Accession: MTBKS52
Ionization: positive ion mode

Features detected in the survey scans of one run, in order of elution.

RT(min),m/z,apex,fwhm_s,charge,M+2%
2.53,247.968,3.0e1,5,-,-
2.55,149.062,2.6e1,4,-,-
2.55,103.056,2.5e1,3,-,-
2.55,745.376,9.1e0,5,-,-
2.56,158.009,1.2e1,5,-,-
2.56,107.055,7.1e0,3,-,-
2.57,332.990,2.0e0,3,-,-
2.58,111.983,9.1e0,3,-,-
2.58,110.021,8.1e0,4,-,-
2.60,344.079,1.6e1,3,-,-
2.60,363.185,3.3e0,4,-,-
2.61,113.006,3.0e0,3,-,-
2.62,158.005,1.5e1,3,-,-
2.62,102.013,7.1e0,3,-,-
2.63,112.980,5.1e0,5,-,-
2.65,130.005,8.0e0,5,-,-
2.66,114.969,1.2e1,9,-,-
2.66,159.964,1.0e1,4,-,-
2.66,112.954,6.1e0,3,-,-
2.66,130.055,4.1e0,3,-,-
2.66,182.992,3.0e0,3,-,-
2.67,165.056,2.2e1,4,-,-
2.67,123.044,9.1e0,3,-,-
2.68,123.041,1.6e1,4,-,-
2.68,171.990,7.1e0,5,-,-
2.70,102.091,9.0e0,4,-,-
2.70,130.012,7.1e0,4,-,-
2.71,404.153,3.5e1,5,-,-
2.71,169.979,1.2e1,2,-,-
2.71,139.022,9.1e0,2,-,-
2.73,112.014,1.2e1,13,-,-
2.74,279.136,2.3e1,3,-,-
2.74,594.969,2.0e0,6,-,-
2.75,116.074,5.1e0,4,-,-
2.75,772.795,2.0e0,5,-,-
2.76,182.975,1.2e1,5,-,-
2.76,158.084,1.0e1,4,-,-
2.77,404.156,3.3e1,2,-,-
2.77,102.011,6.8e0,3,-,-
2.77,185.985,6.1e0,4,-,-
2.79,405.219,4.1e0,4,-,-
2.80,100.511,1.1e1,4,-,-
2.81,129.958,4.1e0,4,-,-
2.83,158.005,1.9e1,7,-,-
2.83,816.385,2.0e0,3,-,-
2.85,203.140,3.6e1,2,-,-
2.85,233.151,3.1e1,2,-,-
2.85,114.972,1.3e1,6,-,-
2.85,254.093,9.1e0,6,-,-
2.85,111.963,4.1e0,4,-,-
2.86,101.009,2.0e0,3,-,-
2.88,139.988,6.1e0,3,-,-
2.88,100.507,6.1e0,3,-,-
2.88,154.991,1.1e1,4,-,-
2.88,117.934,1.1e1,4,-,-
2.88,110.019,9.1e0,5,-,-
2.88,155.963,3.0e0,5,-,-
2.89,111.985,1.2e1,8,-,-
2.91,130.054,3.0e0,5,-,-
2.92,229.162,1.0e1,5,-,-
2.92,102.095,9.1e0,10,-,-
2.92,100.511,6.1e0,4,-,-
2.93,186.956,2.7e1,5,-,-
2.93,115.968,1.1e1,4,-,-
2.93,159.961,1.0e1,6,-,-
2.94,100.012,3.0e0,5,-,-
2.94,126.966,3.0e0,5,-,-
2.94,129.050,2.0e0,3,-,-
2.95,112.017,1.1e1,4,-,-
2.95,112.952,1.0e1,4,-,-
2.95,114.977,9.1e0,6,-,-
2.97,157.084,5.1e0,7,-,-
2.98,149.953,5.1e0,4,-,-
2.98,213.162,4.1e0,4,-,-
2.98,113.016,3.0e0,3,-,-
2.98,156.967,7.1e0,10,-,-
3.04,114.973,1.3e1,7,-,-
3.04,110.018,1.0e1,8,-,-
3.05,169.985,9.5e0,4,-,-
3.06,111.517,2.0e0,4,-,-
3.08,110.520,3.0e0,3,-,-
3.09,100.513,7.1e0,8,-,-
3.10,235.145,2.9e1,4,-,-
3.11,229.159,2.2e1,5,-,-
3.11,115.969,1.3e1,6,-,-
3.12,112.018,1.3e1,5,-,-
3.12,265.158,1.1e1,4,-,-
3.12,179.991,2.0e0,4,-,-
3.13,102.092,1.1e1,8,-,-
3.14,157.089,8.1e0,6,-,-
3.14,131.974,5.1e0,5,-,-
3.15,186.959,2.7e1,14,-,-
3.15,126.959,7.3e0,4,-,-
3.15,114.075,5.1e0,4,-,-
3.15,700.165,2.7e1,3,-,-
3.15,111.986,1.1e1,6,-,-
3.15,130.006,5.1e0,7,-,-
3.16,143.951,6.1e0,6,-,-
3.16,116.988,3.0e0,5,-,-
3.17,169.977,7.4e0,4,-,-
3.18,158.002,1.4e1,7,-,-
3.20,192.070,1.7e1,3,-,-
3.20,303.159,6.1e0,4,-,-
3.20,150.056,2.0e0,4,-,-
3.21,353.088,2.1e1,2,-,-
3.21,102.017,5.1e0,15,-,-
3.21,243.165,2.0e0,5,-,-
3.22,156.962,7.0e0,4,-,-
3.22,136.075,2.0e0,5,-,-
3.23,111.020,2.7e1,36,-,-
3.23,117.965,4.1e0,5,-,-
3.23,112.949,3.0e0,3,-,-
3.24,112.967,1.0e1,6,-,-
3.24,158.088,7.1e0,5,-,-
3.24,166.080,4.1e0,4,-,-
3.26,130.001,4.6e0,4,-,-
3.27,100.510,1.1e1,3,-,-
3.27,114.980,8.1e0,4,-,-
3.27,100.005,2.0e0,5,-,-
3.30,186.962,3.3e1,13,-,-
3.30,102.092,9.3e0,2,-,-
3.32,114.967,9.1e0,3,-,-
3.32,492.300,2.0e0,2,-,-
3.34,110.023,9.3e0,6,-,-
3.35,757.205,1.5e1,2,-,-
3.35,100.506,7.1e0,8,-,-
3.35,100.012,5.1e0,3,-,-
3.35,246.855,2.0e0,4,-,-
3.36,156.966,8.0e0,4,-,-
3.36,460.188,6.1e0,3,-,-
3.38,112.017,1.6e1,6,-,-
3.38,139.990,7.1e0,3,-,-
3.39,599.167,1.6e1,6,-,-
3.39,110.016,9.1e0,4,-,-
3.39,115.970,9.1e0,4,-,-
3.39,241.901,3.0e0,2,-,-
3.39,116.976,2.0e0,5,-,-
3.40,389.243,8.6e0,6,-,-
3.42,100.511,7.1e0,2,-,-
3.42,129.952,2.0e0,4,-,-
3.43,382.188,6.1e0,3,-,-
3.43,125.959,4.1e0,4,-,-
3.44,111.983,1.6e1,5,-,-
3.44,114.977,1.4e1,4,-,-
3.44,112.962,8.1e0,4,-,-
3.44,154.966,7.1e0,4,-,-
3.44,102.014,7.1e0,7,-,-
3.44,200.997,2.3e0,4,-,-
3.45,182.973,1.1e1,2,-,-
3.45,102.009,6.1e0,6,-,-
3.47,102.093,8.1e0,6,-,-
3.48,102.514,2.0e0,3,-,-
3.48,149.957,6.1e0,2,-,-
3.49,112.529,2.0e0,4,-,-
3.50,110.022,9.1e0,3,-,-
3.50,523.977,3.0e0,5,-,-
3.51,115.966,1.1e1,4,-,-
3.52,114.971,1.0e1,2,-,-
3.53,186.958,2.8e1,8,-,-
3.53,110.521,2.0e0,4,-,-
3.53,115.969,9.9e0,3,-,-
3.53,124.963,3.0e0,6,-,-
3.54,114.968,7.0e0,6,-,-
3.55,424.072,3.0e0,4,-,-
3.55,497.020,2.0e0,4,-,-
3.56,438.188,2.5e1,3,-,-
3.56,557.312,2.0e0,4,-,-
3.57,100.013,3.0e0,2,-,-
3.59,436.178,2.0e1,3,-,-
3.59,695.086,1.5e1,3,-,-
3.59,154.996,1.4e1,3,-,-
3.60,165.060,2.0e0,5,-,-
3.61,102.027,7.1e0,4,-,-
3.63,438.194,2.8e1,2,-,-
3.63,114.975,9.1e0,6,-,-
3.64,111.988,1.3e1,5,-,-
3.64,112.020,1.1e1,6,-,-
3.64,115.966,8.6e0,5,-,-
3.64,236.936,6.1e0,4,-,-
3.65,102.009,5.1e0,5,-,-
3.65,117.973,3.0e0,6,-,-
3.66,467.128,2.5e1,4,-,-
3.66,140.991,4.1e0,5,-,-
3.69,171.152,2.0e0,2,-,-
3.70,159.965,8.1e0,3,-,-
3.70,111.020,2.4e1,13,-,-
3.70,743.215,1.8e1,4,-,-
3.71,110.019,1.0e1,7,-,-
3.72,111.984,1.3e1,9,-,-
3.72,111.524,4.1e0,4,-,-
3.72,143.042,4.1e0,9,-,-
3.73,100.510,9.1e0,3,-,-
3.73,143.966,7.1e0,4,-,-
3.73,139.019,4.1e0,3,-,-
3.73,129.960,4.1e0,5,-,-
3.74,186.962,3.3e1,9,-,-
3.74,158.005,1.8e1,11,-,-
3.74,145.935,1.1e1,5,-,-
3.75,112.016,1.5e1,11,-,-
3.75,667.843,6.1e0,4,-,-
3.75,111.021,2.9e1,18,-,-
3.75,115.964,9.6e0,3,-,-
3.78,675.105,1.4e1,4,-,-
3.79,338.552,3.3e1,3,-,-
3.79,1794.374,1.9e1,2,-,-
3.79,683.074,1.6e1,3,-,-
3.79,925.144,1.3e1,3,-,-
3.80,597.159,3.3e1,5,-,-
3.80,610.113,1.4e1,4,-,-
3.80,547.582,1.1e1,4,-,-
3.80,1219.225,6.1e0,3,-,-
3.81,634.559,1.9e1,5,-,-
3.82,186.957,2.4e1,8,-,-
3.83,207.066,1.1e1,3,-,-
3.85,110.021,9.1e0,3,-,-
3.85,171.995,7.1e0,4,-,-
3.86,607.613,2.5e1,3,-,-
3.86,676.098,6.1e0,5,-,-
3.88,156.970,8.1e0,5,-,-
3.89,102.017,8.5e0,5,-,-
3.89,143.962,7.1e0,5,-,-
3.91,114.968,8.1e0,3,-,-
3.92,609.154,3.5e1,4,-,-
3.92,333.044,2.1e1,3,-,-
3.92,169.049,6.1e0,3,-,-
3.93,625.156,7.1e0,5,-,-
3.96,177.053,9.5e0,7,-,-
3.97,337.058,1.9e1,3,-,-
3.97,111.520,4.1e0,2,-,-
3.98,674.337,3.0e0,2,-,-
3.98,223.060,3.0e0,3,-,-
3.99,187.956,3.0e0,4,-,-
4.01,100.511,8.6e0,7,-,-
4.01,117.940,6.1e0,6,-,-
4.02,610.181,1.4e1,3,-,-
4.03,652.807,3.6e1,3,-,-
4.04,158.012,1.8e1,7,-,-
4.04,577.203,3.0e0,5,-,-
4.05,452.233,1.3e1,3,-,-
4.06,665.089,3.5e1,3,-,-
4.06,111.984,1.3e1,5,-,-
4.06,597.160,7.7e0,3,-,-
4.08,727.206,3.1e1,5,-,-
4.08,1070.149,1.1e1,3,-,-
4.08,478.573,1.7e1,3,-,-
4.08,613.163,7.1e0,3,-,-
4.09,612.175,2.1e1,5,-,-
4.09,111.988,1.1e1,4,-,-
4.10,111.521,6.1e0,6,-,-
4.11,102.095,5.1e0,3,-,-
4.13,128.952,3.3e1,7,-,-
4.14,141.959,3.2e1,6,-,-
4.15,1182.213,2.6e1,3,-,-
4.15,659.100,1.4e1,3,-,-
4.15,956.146,1.1e1,3,-,-
4.15,584.116,8.1e0,2,-,-
4.16,592.115,2.8e1,3,-,-
4.16,588.135,1.2e1,4,-,-
4.17,597.156,4.1e0,5,-,-
4.18,181.053,3.5e1,3,-,-
4.19,100.511,1.0e1,2,-,-
4.19,607.112,9.1e0,3,-,-
4.23,117.936,4.1e0,4,-,-
4.24,610.275,1.7e1,3,-,-
4.25,186.960,3.1e1,10,-,-
4.25,145.941,1.2e1,5,-,-
4.25,171.995,1.2e1,4,-,-
4.26,141.960,3.5e1,5,-,-
4.26,102.097,7.0e0,4,-,-
4.27,324.544,3.0e0,3,-,-
4.28,139.025,4.1e0,7,-,-
4.29,1242.247,3.4e1,4,-,-
4.29,612.184,5.2e0,4,-,-
4.30,115.969,1.0e1,15,-,-
4.31,111.988,1.5e1,14,-,-
4.31,100.510,9.1e0,4,-,-
4.32,113.014,3.0e0,10,-,-
4.33,110.018,1.3e1,12,-,-
4.33,117.935,1.0e1,3,-,-
4.34,130.012,1.3e1,6,-,-
4.34,201.012,4.1e0,4,-,-
4.35,112.017,1.5e1,18,1,-
4.35,111.020,3.4e1,22,-,-
4.35,114.970,1.2e1,5,-,-
4.35,102.093,7.1e0,5,-,-
4.36,154.997,1.1e1,4,-,-
4.37,426.031,1.2e1,3,-,-
4.37,758.459,6.3e0,5,-,-
4.37,452.222,4.1e0,3,-,-
4.38,395.096,1.5e1,4,-,-
4.38,169.981,1.1e1,4,-,-
4.38,757.593,5.1e0,5,-,-
4.39,105.040,2.5e1,4,-,-
4.40,665.082,2.5e1,5,-,-
4.40,805.203,5.1e0,2,-,-
4.40,171.151,2.0e0,4,-,-
4.41,647.157,2.8e1,4,-,-
4.41,802.193,1.9e1,2,-,-
4.41,771.201,1.4e1,3,-,-
4.42,185.002,6.1e0,3,-,-
4.45,115.963,7.7e0,7,-,-
4.46,611.176,1.9e1,4,-,-
4.46,158.004,1.9e1,14,-,-
4.46,141.001,6.1e0,3,-,-
4.46,376.240,3.0e0,5,-,-
4.49,496.231,1.9e1,3,-,-
4.50,111.986,1.7e1,3,-,-
4.50,737.429,9.1e0,3,-,-
4.52,654.139,2.0e1,3,-,-
4.52,143.958,1.2e1,4,-,-
4.52,130.012,6.1e0,9,-,-
4.52,110.976,3.0e0,6,-,-
4.52,143.042,3.0e0,3,-,-
4.52,492.230,2.0e0,4,-,-
4.52,102.014,6.7e0,5,-,-
4.53,565.162,2.1e1,3,-,-
4.53,110.019,1.5e1,19,-,-
4.53,156.969,1.3e1,7,-,-
4.54,597.180,8.1e0,5,-,-
4.54,126.955,5.1e0,6,-,-
4.54,112.520,2.0e0,4,-,-
4.57,102.020,9.1e0,3,-,-
4.57,132.099,2.0e0,4,-,-
4.57,102.099,5.1e0,4,-,-
4.58,788.205,1.9e1,4,-,-
4.58,757.187,1.7e1,5,-,-
4.58,577.160,1.4e1,8,-,-
4.58,102.127,5.1e0,4,-,-
4.59,159.960,7.1e0,6,-,-
4.61,143.963,5.1e0,3,-,-
4.63,169.982,1.3e1,8,-,-
4.63,114.972,1.2e1,8,-,-
4.63,158.002,1.8e1,6,-,-
4.63,100.512,7.1e0,5,-,-
4.63,208.961,3.0e0,4,-,-
4.64,590.111,9.1e0,3,-,-
4.64,111.522,6.1e0,3,-,-
4.64,126.966,5.1e0,4,-,-
4.65,312.129,3.4e1,3,-,-
4.66,759.227,2.2e1,4,-,-
4.66,112.958,1.4e1,4,-,-
4.66,139.990,6.1e0,4,-,-
4.66,112.520,3.0e0,4,-,-
4.67,111.983,2.1e1,10,-,-
4.68,165.054,2.7e1,3,-,-
4.68,102.090,3.0e0,3,-,-
4.70,177.069,3.0e0,6,-,-
4.71,186.958,3.5e1,5,-,-
4.74,112.016,2.4e1,3,-,-
4.74,171.994,1.4e1,4,-,-
4.74,450.110,1.3e1,3,-,-
4.74,112.959,1.0e1,3,-,-
4.74,158.000,1.4e1,6,-,-
4.74,303.883,4.1e0,3,-,-
4.76,479.117,1.5e1,3,-,-
4.78,100.510,8.1e0,7,-,-
4.79,158.000,1.4e1,6,-,-
4.79,102.013,9.5e0,4,-,-
4.80,149.027,6.1e0,5,-,-
4.80,112.523,3.0e0,6,-,-
4.80,171.161,3.0e0,4,-,-
4.81,112.014,1.9e1,2,-,-
4.82,595.164,2.7e1,4,-,-
4.85,803.911,2.7e1,4,-,-
4.85,854.124,3.3e1,5,-,-
4.85,1625.369,1.5e1,3,-,-
4.86,595.175,2.5e1,3,-,-
4.86,797.677,1.4e1,4,-,-
4.86,866.126,5.1e0,5,-,-
4.87,793.193,2.9e1,5,-,-
4.88,648.087,1.7e1,4,-,-
4.88,140.969,5.6e0,6,-,-
4.89,158.006,1.3e1,4,-,-
4.89,787.195,6.1e0,4,-,-
4.90,110.016,1.8e1,7,-,-
4.90,102.092,7.8e0,6,-,-
4.90,596.163,9.1e0,6,-,-
4.91,301.085,1.5e1,2,-,-
4.91,145.930,1.0e1,9,-,-
4.92,140.999,6.8e0,5,-,-
4.93,207.071,2.9e1,3,-,-
4.94,159.967,1.6e1,6,-,-
4.94,111.521,6.1e0,4,-,-
4.94,117.936,6.0e0,5,-,-
4.94,596.153,5.1e0,7,-,-
4.94,810.135,3.0e0,4,-,-
4.95,581.147,1.2e1,6,-,-
4.96,156.969,1.2e1,6,-,-
4.96,160.962,3.0e0,4,-,-
4.97,115.963,9.6e0,2,-,-
4.97,468.088,3.0e0,3,-,-
4.99,671.203,1.9e1,4,-,-
5.01,169.980,1.5e1,4,-,-
5.01,189.095,1.0e1,3,-,-
5.01,139.993,1.1e1,3,-,-
5.01,493.123,1.0e1,4,-,-
5.01,201.004,6.1e0,2,-,-
5.02,111.989,2.2e1,5,-,-
5.02,182.983,1.2e1,6,-,-
5.02,741.215,1.1e1,4,-,-
